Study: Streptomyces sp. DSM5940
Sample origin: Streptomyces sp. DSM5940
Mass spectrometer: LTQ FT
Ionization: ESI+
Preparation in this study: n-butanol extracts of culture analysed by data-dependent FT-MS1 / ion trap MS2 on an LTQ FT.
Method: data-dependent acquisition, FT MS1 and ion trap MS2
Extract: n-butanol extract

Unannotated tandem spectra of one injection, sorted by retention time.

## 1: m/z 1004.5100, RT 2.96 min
<mz_values>787.555 903.554 945.900 960.756 961.792 984.633 985.666 986.690 987.742 1002.958</mz_values>
<intensity_values>296 293 280 282 638 999 919 971 654 287</intensity_values>

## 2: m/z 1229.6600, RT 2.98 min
<mz_values>685.525 924.556 989.671 1183.929 1193.868 1209.926 1210.817 1211.780 1212.740 1227.982</mz_values>
<intensity_values>163 113 100 100 120 274 290 300 136 999</intensity_values>

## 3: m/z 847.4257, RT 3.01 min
<mz_values>797.629 799.611 815.662 817.686 825.672 826.569 827.595 843.835 845.026 845.798</mz_values>
<intensity_values>216 118 166 271 266 369 732 999 433 917</intensity_values>

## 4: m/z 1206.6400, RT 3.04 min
<mz_values>940.594 966.685 1157.591 1162.803 1170.811 1174.908 1186.813 1187.771 1188.778 1189.829</mz_values>
<intensity_values>449 228 227 213 220 751 621 845 999 274</intensity_values>

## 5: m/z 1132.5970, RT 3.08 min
<mz_values>743.625 858.609 876.599 877.621 894.616 1096.723 1097.715 1103.646 1114.785 1115.730</mz_values>
<intensity_values>91 184 187 77 999 171 97 88 237 85</intensity_values>

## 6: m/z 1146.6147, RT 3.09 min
<mz_values>743.617 749.529 858.612 876.604 890.648 894.628 908.613 1110.809 1111.731 1128.808</mz_values>
<intensity_values>110 130 202 210 102 999 347 182 111 370</intensity_values>

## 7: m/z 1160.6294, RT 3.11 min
<mz_values>743.628 763.520 858.617 876.602 890.586 894.629 908.636 1124.987 1142.812 1143.779</mz_values>
<intensity_values>100 142 214 193 99 999 321 174 402 97</intensity_values>

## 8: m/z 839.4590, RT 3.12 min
<mz_values>309.298 311.285 355.302 383.314 414.300 439.508 457.329 542.357 821.122 821.739</mz_values>
<intensity_values>88 77 166 472 999 227 223 147 394 671</intensity_values>

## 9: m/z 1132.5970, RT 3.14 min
<mz_values>858.624 876.619 877.632 894.646 895.636 896.645 1096.796 1097.744 1114.795 1115.776</mz_values>
<intensity_values>121 156 137 999 440 124 118 146 233 224</intensity_values>

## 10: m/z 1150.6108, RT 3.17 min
<mz_values>818.589 846.620 895.653 896.642 910.718 912.664 1113.773 1130.763 1131.784 1132.787</mz_values>
<intensity_values>526 355 320 668 276 999 205 494 325 242</intensity_values>

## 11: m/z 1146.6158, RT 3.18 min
<mz_values>876.618 877.640 894.619 895.642 908.652 1110.775 1111.767 1128.788 1129.773 1130.760</mz_values>
<intensity_values>171 140 999 390 335 135 180 341 274 143</intensity_values>

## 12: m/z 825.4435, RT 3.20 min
<mz_values>309.316 355.276 383.269 414.319 425.420 443.351 542.385 805.667 806.817 807.674</mz_values>
<intensity_values>118 154 434 901 332 237 107 133 366 999</intensity_values>

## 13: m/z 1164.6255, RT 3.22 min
<mz_values>818.652 846.536 860.607 895.647 896.634 912.659 926.617 1144.826 1145.817 1146.779</mz_values>
<intensity_values>264 201 218 209 392 247 999 387 242 330</intensity_values>

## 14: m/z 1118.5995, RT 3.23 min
<mz_values>743.634 876.666 894.618 1082.761 1083.766 1089.812 1098.770 1099.761 1100.789 1101.771</mz_values>
<intensity_values>222 178 999 641 305 228 210 218 760 265</intensity_values>

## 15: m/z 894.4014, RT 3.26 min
<mz_values>590.416 660.608 679.538 743.628 858.605 859.621 865.618 875.790 876.623 877.599</mz_values>
<intensity_values>109 127 180 299 999 272 150 123 808 351</intensity_values>

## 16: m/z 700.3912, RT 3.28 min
<mz_values>461.512 593.541 611.553 612.562 652.599 653.636 680.629 681.771 682.636 683.623</mz_values>
<intensity_values>166 72 489 156 287 100 92 106 999 383</intensity_values>

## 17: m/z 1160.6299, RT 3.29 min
<mz_values>763.590 858.587 876.619 894.617 895.639 908.628 1125.808 1142.800 1143.806 1144.803</mz_values>
<intensity_values>140 170 166 999 383 317 188 386 332 157</intensity_values>

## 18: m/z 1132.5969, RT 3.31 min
<mz_values>878.636 894.879 895.873 896.703 897.651 898.630 1098.783 1099.761 1116.759 1117.778</mz_values>
<intensity_values>201 173 548 999 272 244 256 258 504 309</intensity_values>

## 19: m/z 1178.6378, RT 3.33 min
<mz_values>832.526 860.618 910.634 912.636 926.591 940.549 1146.770 1158.775 1159.782 1160.781</mz_values>
<intensity_values>410 257 352 327 999 424 219 586 384 445</intensity_values>

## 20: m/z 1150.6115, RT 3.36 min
<mz_values>818.638 819.655 823.586 846.562 847.591 912.630 913.631 914.649 1132.754 1133.774</mz_values>
<intensity_values>382 164 93 384 141 999 385 115 174 102</intensity_values>

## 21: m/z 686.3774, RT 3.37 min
<mz_values>331.263 447.476 597.576 598.566 638.563 639.603 666.605 667.523 668.584 669.586</mz_values>
<intensity_values>74 149 406 133 259 87 94 158 999 343</intensity_values>

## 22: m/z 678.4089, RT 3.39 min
<mz_values>528.536 571.573 588.705 589.506 650.463 658.684 659.586 660.574 661.537 662.583</mz_values>
<intensity_values>112 174 206 999 132 166 342 628 379 116</intensity_values>

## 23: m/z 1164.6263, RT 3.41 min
<mz_values>818.623 832.600 846.563 860.589 912.611 926.647 927.648 928.652 1146.772 1147.808</mz_values>
<intensity_values>272 139 228 180 275 999 345 122 285 190</intensity_values>

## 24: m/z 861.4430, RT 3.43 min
<mz_values>813.680 814.703 831.619 833.691 834.711 841.683 842.849 843.704 844.687 859.779</mz_values>
<intensity_values>396 115 132 451 137 131 184 999 325 220</intensity_values>

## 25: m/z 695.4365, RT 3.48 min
<mz_values>502.463 605.544 621.594 650.558 675.805 676.748 677.635 678.609 684.894 685.873</mz_values>
<intensity_values>193 376 197 363 490 908 999 857 264 266</intensity_values>

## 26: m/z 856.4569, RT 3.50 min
<mz_values>414.223 502.450 685.582 724.511 742.460 836.838 837.684 838.655 839.686 854.851</mz_values>
<intensity_values>137 188 276 275 119 451 999 806 139 334</intensity_values>

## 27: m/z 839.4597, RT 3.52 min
<mz_values>299.363 355.301 383.326 384.292 414.319 415.305 439.458 457.286 821.646 822.634</mz_values>
<intensity_values>182 160 446 159 999 359 317 350 815 653</intensity_values>

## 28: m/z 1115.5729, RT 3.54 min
<mz_values>858.605 859.634 876.555 877.617 899.658 1070.752 1078.818 1096.666 1097.723 1098.757</mz_values>
<intensity_values>222 93 448 148 71 55 62 999 364 47</intensity_values>

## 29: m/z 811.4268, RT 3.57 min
<mz_values>562.591 595.533 634.596 707.647 753.543 766.475 767.611 769.769 792.553 793.624</mz_values>
<intensity_values>169 214 552 155 225 494 229 191 999 524</intensity_values>

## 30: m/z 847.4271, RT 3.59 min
<mz_values>799.684 801.682 817.665 818.620 819.677 827.658 828.807 829.691 830.681 845.767</mz_values>
<intensity_values>362 132 143 220 466 107 187 999 246 256</intensity_values>

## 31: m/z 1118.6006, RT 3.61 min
<mz_values>743.658 894.637 895.641 1082.813 1083.766 1084.761 1089.803 1100.769 1101.767 1102.777</mz_values>
<intensity_values>227 999 365 423 522 256 203 733 644 278</intensity_values>

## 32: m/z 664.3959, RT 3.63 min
<mz_values>557.586 574.500 575.521 576.582 644.773 645.584 646.627 647.615 653.950 654.771</mz_values>
<intensity_values>133 219 923 134 166 369 999 303 131 188</intensity_values>

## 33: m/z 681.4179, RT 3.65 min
<mz_values>411.331 482.227 527.339 590.494 591.511 593.544 661.656 662.614 663.567 664.540</mz_values>
<intensity_values>159 296 999 116 353 119 230 490 445 234</intensity_values>

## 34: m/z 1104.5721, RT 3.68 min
<mz_values>714.602 789.575 865.610 888.630 894.594 903.645 1068.741 1084.925 1085.789 1086.759</mz_values>
<intensity_values>267 267 545 293 999 230 317 220 639 652</intensity_values>

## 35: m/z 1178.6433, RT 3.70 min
<mz_values>832.621 860.638 912.700 926.623 927.655 940.641 941.682 1146.824 1160.769 1161.807</mz_values>
<intensity_values>341 286 246 999 407 404 156 241 387 251</intensity_values>

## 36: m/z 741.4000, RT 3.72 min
<mz_values>567.594 568.544 621.659 622.583 649.592 650.561 652.672 668.588 722.613 723.606</mz_values>
<intensity_values>61 182 67 53 126 331 57 80 643 999</intensity_values>

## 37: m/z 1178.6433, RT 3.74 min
<mz_values>777.608 890.580 891.642 908.622 909.661 936.599 1139.780 1156.806 1157.800 1158.789</mz_values>
<intensity_values>353 237 336 999 404 280 160 772 680 285</intensity_values>

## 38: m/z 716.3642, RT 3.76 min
<mz_values>625.639 627.546 666.616 668.651 686.596 696.700 697.773 698.628 699.579 714.693</mz_values>
<intensity_values>325 430 155 297 263 843 624 999 428 175</intensity_values>

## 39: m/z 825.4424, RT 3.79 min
<mz_values>383.298 384.277 414.322 415.289 425.473 443.355 444.338 807.813 808.714 809.633</mz_values>
<intensity_values>320 175 531 372 428 291 150 898 999 181</intensity_values>

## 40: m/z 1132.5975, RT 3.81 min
<mz_values>804.570 832.569 897.840 898.678 899.644 912.620 913.631 1100.758 1118.739 1119.790</mz_values>
<intensity_values>293 351 197 999 475 372 152 179 332 208</intensity_values>

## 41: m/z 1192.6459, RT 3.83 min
<mz_values>846.726 926.631 940.734 1089.730 1128.871 1146.825 1160.882 1172.822 1173.821 1174.831</mz_values>
<intensity_values>150 477 188 150 213 165 345 999 564 318</intensity_values>

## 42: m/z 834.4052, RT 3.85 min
<mz_values>594.357 735.399 785.643 787.615 805.673 806.687 814.806 815.647 816.633 832.756</mz_values>
<intensity_values>153 136 311 172 452 150 150 999 347 226</intensity_values>

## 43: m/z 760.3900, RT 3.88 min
<mz_values>670.576 686.667 687.652 688.600 715.712 731.589 741.563 742.638 743.669 750.087</mz_values>
<intensity_values>168 157 218 324 197 145 999 608 170 223</intensity_values>

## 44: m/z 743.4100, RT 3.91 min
<mz_values>388.300 510.471 569.559 651.554 653.583 654.603 707.591 724.617 725.608 726.662</mz_values>
<intensity_values>74 55 120 248 54 56 176 999 735 52</intensity_values>

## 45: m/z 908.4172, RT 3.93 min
<mz_values>295.264 634.535 862.774 863.717 888.658 889.666 890.662 891.607 898.067 906.779</mz_values>
<intensity_values>199 387 306 205 867 999 945 513 222 459</intensity_values>

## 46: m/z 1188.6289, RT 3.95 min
<mz_values>894.617 934.641 948.652 949.638 1150.743 1151.816 1154.848 1168.778 1169.778 1170.828</mz_values>
<intensity_values>203 263 558 154 292 224 284 999 538 221</intensity_values>

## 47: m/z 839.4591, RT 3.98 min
<mz_values>654.537 736.729 737.504 793.751 807.695 817.690 818.652 819.673 827.280 835.869</mz_values>
<intensity_values>178 249 367 239 172 632 999 331 163 190</intensity_values>

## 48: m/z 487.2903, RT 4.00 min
<mz_values>216.253 253.224 355.322 363.328 380.662 381.355 405.422 468.453 469.448 470.397</mz_values>
<intensity_values>161 123 999 135 90 402 66 130 183 280</intensity_values>

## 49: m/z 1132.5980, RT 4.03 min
<mz_values>859.619 876.664 877.640 890.641 891.679 892.646 1094.760 1110.861 1111.769 1112.745</mz_values>
<intensity_values>158 253 280 498 315 345 264 614 999 646</intensity_values>

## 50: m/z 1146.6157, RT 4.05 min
<mz_values>858.561 876.673 890.590 904.612 1111.420 1112.236 1124.745 1125.789 1126.810 1134.415</mz_values>
<intensity_values>169 229 519 282 734 158 999 739 334 199</intensity_values>

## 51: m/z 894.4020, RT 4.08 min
<mz_values>660.611 679.536 743.647 858.635 859.618 860.622 865.597 876.613 877.618 878.619</mz_values>
<intensity_values>140 236 310 872 609 262 147 999 760 268</intensity_values>

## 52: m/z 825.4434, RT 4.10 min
<mz_values>322.750 351.353 668.317 791.600 792.654 794.644 803.815 804.696 805.624 813.284</mz_values>
<intensity_values>178 388 213 195 228 148 526 999 382 209</intensity_values>

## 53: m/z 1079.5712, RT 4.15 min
<mz_values>589.592 818.680 823.634 841.585 846.519 1043.863 1051.920 1060.735 1061.759 1077.950</mz_values>
<intensity_values>89 204 107 999 173 108 92 227 304 985</intensity_values>

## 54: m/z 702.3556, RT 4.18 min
<mz_values>461.521 593.526 611.566 612.607 613.578 652.615 653.623 682.623 683.629 684.615</mz_values>
<intensity_values>151 63 481 178 70 278 114 999 396 206</intensity_values>

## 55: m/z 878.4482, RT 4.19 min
<mz_values>606.513 829.629 834.687 847.635 848.662 849.672 858.629 859.642 860.655 861.667</mz_values>
<intensity_values>227 326 166 381 212 201 487 999 583 229</intensity_values>

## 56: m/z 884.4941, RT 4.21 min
<mz_values>502.293 713.563 752.599 783.447 784.539 841.780 864.807 865.681 866.657 867.644</mz_values>
<intensity_values>253 459 370 286 264 211 649 573 999 485</intensity_values>

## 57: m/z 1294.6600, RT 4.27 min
<mz_values>894.669 1054.604 1055.657 1240.832 1256.749 1257.797 1258.775 1274.847 1275.835 1276.776</mz_values>
<intensity_values>165 754 320 374 274 189 165 999 618 570</intensity_values>

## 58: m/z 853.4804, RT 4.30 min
<mz_values>795.751 803.776 808.716 823.957 824.819 833.620 834.626 835.697 836.726 842.971</mz_values>
<intensity_values>149 193 171 171 159 948 999 463 187 339</intensity_values>

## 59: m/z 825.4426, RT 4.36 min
<mz_values>323.364 659.623 776.749 791.649 792.615 802.054 802.740 803.651 804.777 819.767</mz_values>
<intensity_values>999 217 161 329 252 714 890 794 149 174</intensity_values>

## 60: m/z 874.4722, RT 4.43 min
<mz_values>502.369 685.680 829.690 830.695 838.627 854.666 855.645 856.655 857.680 863.930</mz_values>
<intensity_values>184 356 176 161 192 999 837 443 308 227</intensity_values>

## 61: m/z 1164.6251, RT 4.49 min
<mz_values>820.645 834.630 848.649 862.659 914.650 927.667 928.652 929.649 1148.798 1149.827</mz_values>
<intensity_values>307 198 274 228 247 404 999 307 699 333</intensity_values>

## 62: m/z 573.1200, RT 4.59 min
<mz_values>315.389 404.498 452.908 459.728 466.725 484.459 544.500 554.464 555.495 563.273</mz_values>
<intensity_values>277 338 411 316 353 585 232 999 981 495</intensity_values>

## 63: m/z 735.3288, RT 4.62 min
<mz_values>581.423 635.655 643.647 645.585 661.583 662.576 690.532 716.528 717.536 725.035</mz_values>
<intensity_values>97 142 168 168 999 359 116 562 226 143</intensity_values>

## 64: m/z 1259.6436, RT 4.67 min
<mz_values>1019.684 1020.968 1021.714 1166.706 1221.772 1222.767 1240.014 1240.842 1241.783 1257.969</mz_values>
<intensity_values>186 190 622 189 197 266 999 699 355 309</intensity_values>

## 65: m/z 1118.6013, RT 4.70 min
<mz_values>878.643 895.656 896.634 897.635 1075.812 1084.796 1085.738 1091.797 1102.779 1103.757</mz_values>
<intensity_values>149 333 753 141 136 604 506 248 999 651</intensity_values>

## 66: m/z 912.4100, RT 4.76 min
<mz_values>608.367 866.649 874.614 875.602 876.668 892.709 893.695 894.677 895.608 901.957</mz_values>
<intensity_values>266 173 221 144 144 999 944 257 176 189</intensity_values>

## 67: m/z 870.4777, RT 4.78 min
<mz_values>699.701 738.642 825.725 827.763 840.660 850.664 851.638 852.665 853.626 860.113</mz_values>
<intensity_values>145 170 173 187 255 999 855 445 228 195</intensity_values>

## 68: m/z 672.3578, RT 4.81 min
<mz_values>433.497 581.541 583.565 584.546 624.581 652.589 653.566 654.583 655.574 670.654</mz_values>
<intensity_values>123 127 369 124 212 124 277 999 318 101</intensity_values>

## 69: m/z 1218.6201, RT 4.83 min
<mz_values>978.841 1125.552 1168.332 1180.737 1181.681 1184.826 1198.776 1199.752 1200.794 1201.680</mz_values>
<intensity_values>176 202 215 255 235 183 999 643 286 410</intensity_values>

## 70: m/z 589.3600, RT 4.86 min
<mz_values>280.343 408.405 430.340 468.771 469.777 570.443 571.469 572.507 579.282 580.223</mz_values>
<intensity_values>999 222 478 193 143 380 582 128 422 139</intensity_values>

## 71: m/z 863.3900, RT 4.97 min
<mz_values>813.715 814.707 815.660 831.707 833.700 834.711 835.708 843.676 844.700 845.656</mz_values>
<intensity_values>363 206 193 89 465 249 112 999 609 358</intensity_values>

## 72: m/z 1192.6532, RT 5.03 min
<mz_values>846.578 874.576 926.630 927.628 940.664 1160.929 1161.911 1174.769 1175.743 1176.818</mz_values>
<intensity_values>373 373 999 328 400 539 340 576 363 318</intensity_values>

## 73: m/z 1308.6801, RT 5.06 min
<mz_values>1054.663 1068.688 1224.670 1254.766 1270.784 1271.773 1278.967 1288.724 1289.780 1290.756</mz_values>
<intensity_values>239 277 143 140 217 186 154 999 593 353</intensity_values>

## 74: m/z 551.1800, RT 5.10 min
<mz_values>380.328 443.376 451.417 462.367 469.415 506.417 531.455 532.432 533.390 534.398</mz_values>
<intensity_values>402 735 187 540 235 207 200 430 999 335</intensity_values>

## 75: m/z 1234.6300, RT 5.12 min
<mz_values>1188.881 1189.902 1191.932 1200.963 1202.146 1203.100 1214.780 1215.773 1216.786 1217.979</mz_values>
<intensity_values>346 236 243 245 328 276 999 729 821 246</intensity_values>

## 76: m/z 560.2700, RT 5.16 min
<mz_values>322.272 447.809 473.225 532.500 540.699 541.635 542.526 543.446 550.925 551.648</mz_values>
<intensity_values>305 312 999 305 389 849 919 391 529 355</intensity_values>

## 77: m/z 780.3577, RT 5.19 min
<mz_values>681.552 706.557 707.514 735.669 736.771 737.772 760.716 761.577 762.595 770.265</mz_values>
<intensity_values>202 835 153 182 165 149 178 999 353 300</intensity_values>

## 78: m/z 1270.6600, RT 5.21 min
<mz_values>1002.699 1016.693 1030.646 1224.879 1232.826 1237.056 1250.798 1251.771 1252.811 1269.029</mz_values>
<intensity_values>137 126 229 122 181 145 999 681 217 447</intensity_values>

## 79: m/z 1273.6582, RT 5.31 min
<mz_values>1021.895 1033.762 1034.782 1035.770 1236.782 1237.827 1253.788 1254.787 1255.774 1272.056</mz_values>
<intensity_values>325 417 336 195 327 219 999 890 585 561</intensity_values>

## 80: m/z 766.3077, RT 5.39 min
<mz_values>593.632 676.593 682.671 692.535 694.590 721.621 729.611 747.601 748.630 749.638</mz_values>
<intensity_values>216 798 171 689 221 198 216 999 638 247</intensity_values>

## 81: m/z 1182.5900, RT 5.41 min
<mz_values>834.670 862.602 876.556 927.684 928.654 942.703 1144.740 1148.819 1162.778 1163.806</mz_values>
<intensity_values>367 408 262 410 955 510 247 316 999 625</intensity_values>

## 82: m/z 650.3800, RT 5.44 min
<mz_values>560.453 561.519 605.516 622.580 630.969 631.760 632.657 633.569 640.252 641.350</mz_values>
<intensity_values>348 595 130 181 232 664 999 327 321 227</intensity_values>

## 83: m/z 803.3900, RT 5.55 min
<mz_values>551.360 714.605 758.625 774.621 784.032 784.633 785.676 786.607 793.176 801.729</mz_values>
<intensity_values>26 16 30 15 25 70 46 18 17 999</intensity_values>

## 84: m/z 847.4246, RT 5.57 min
<mz_values>799.683 800.698 801.679 802.689 811.675 819.703 820.682 829.674 830.677 831.652</mz_values>
<intensity_values>354 237 154 79 84 469 281 999 713 229</intensity_values>

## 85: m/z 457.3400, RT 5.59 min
<mz_values>270.288 291.179 410.344 412.446 413.480 421.449 428.399 438.389 439.474 440.380</mz_values>
<intensity_values>97 222 99 118 97 94 118 470 999 194</intensity_values>

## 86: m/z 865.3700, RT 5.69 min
<mz_values>815.637 816.670 827.639 833.578 834.658 835.686 836.683 845.658 846.636 847.639</mz_values>
<intensity_values>416 154 93 286 125 304 124 999 459 138</intensity_values>

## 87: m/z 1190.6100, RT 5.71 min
<mz_values>922.626 936.640 950.617 1128.821 1152.907 1153.792 1160.832 1170.765 1171.744 1172.784</mz_values>
<intensity_values>235 185 265 154 185 143 177 999 514 195</intensity_values>

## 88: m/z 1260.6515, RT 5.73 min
<mz_values>894.701 1003.578 1021.637 1022.650 1223.785 1224.780 1230.862 1241.799 1242.788 1243.784</mz_values>
<intensity_values>63 52 999 202 135 83 43 390 246 65</intensity_values>

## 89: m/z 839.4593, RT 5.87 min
<mz_values>785.714 798.710 799.715 800.745 814.781 815.674 823.814 824.693 825.647 826.607</mz_values>
<intensity_values>209 249 414 218 255 262 999 967 644 288</intensity_values>

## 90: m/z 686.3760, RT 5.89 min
<mz_values>593.551 594.518 595.534 596.550 636.589 664.587 665.568 666.604 667.563 683.635</mz_values>
<intensity_values>180 159 347 132 212 208 388 999 670 279</intensity_values>

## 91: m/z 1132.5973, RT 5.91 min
<mz_values>858.652 860.671 889.818 890.659 1084.987 1108.805 1109.778 1110.796 1126.977 1127.966</mz_values>
<intensity_values>152 152 143 372 347 271 398 406 999 226</intensity_values>

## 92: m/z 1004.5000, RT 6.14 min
<mz_values>766.584 787.617 920.624 959.758 960.758 961.753 984.608 985.617 986.667 987.658</mz_values>
<intensity_values>194 187 194 332 239 417 999 797 717 501</intensity_values>

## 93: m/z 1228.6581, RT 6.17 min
<mz_values>825.582 924.570 988.722 1208.838 1209.808 1210.761 1211.811 1212.849 1218.035 1226.982</mz_values>
<intensity_values>131 150 102 233 327 322 123 132 107 999</intensity_values>

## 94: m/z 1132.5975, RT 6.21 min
<mz_values>743.604 858.584 859.598 876.604 877.604 894.603 1096.727 1097.685 1103.643 1114.684</mz_values>
<intensity_values>96 181 80 190 80 999 179 91 92 287</intensity_values>

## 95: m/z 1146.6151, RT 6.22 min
<mz_values>749.550 858.595 876.578 894.589 908.632 1110.817 1111.761 1128.223 1128.864 1129.753</mz_values>
<intensity_values>132 207 189 999 341 175 117 145 299 105</intensity_values>

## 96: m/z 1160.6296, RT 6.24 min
<mz_values>763.520 858.583 876.580 894.602 908.619 1124.808 1125.731 1131.656 1142.796 1143.753</mz_values>
<intensity_values>153 196 201 999 321 175 119 123 400 117</intensity_values>

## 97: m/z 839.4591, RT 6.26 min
<mz_values>309.297 355.275 383.291 414.312 439.424 457.264 471.283 542.319 820.780 821.661</mz_values>
<intensity_values>91 156 500 999 289 251 82 137 210 939</intensity_values>

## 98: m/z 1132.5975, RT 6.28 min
<mz_values>858.635 859.661 876.651 877.657 894.640 895.631 896.615 1097.714 1114.783 1115.756</mz_values>
<intensity_values>115 111 155 136 999 413 122 155 231 214</intensity_values>

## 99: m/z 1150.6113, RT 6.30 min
<mz_values>818.603 846.572 895.622 896.621 910.646 912.651 1112.756 1130.781 1131.774 1132.860</mz_values>
<intensity_values>546 355 297 643 303 999 209 498 311 263</intensity_values>

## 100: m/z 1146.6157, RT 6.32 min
<mz_values>858.626 876.676 877.650 894.627 895.638 908.632 1111.767 1128.767 1129.770 1130.775</mz_values>
<intensity_values>137 158 137 999 382 333 164 330 282 129</intensity_values>
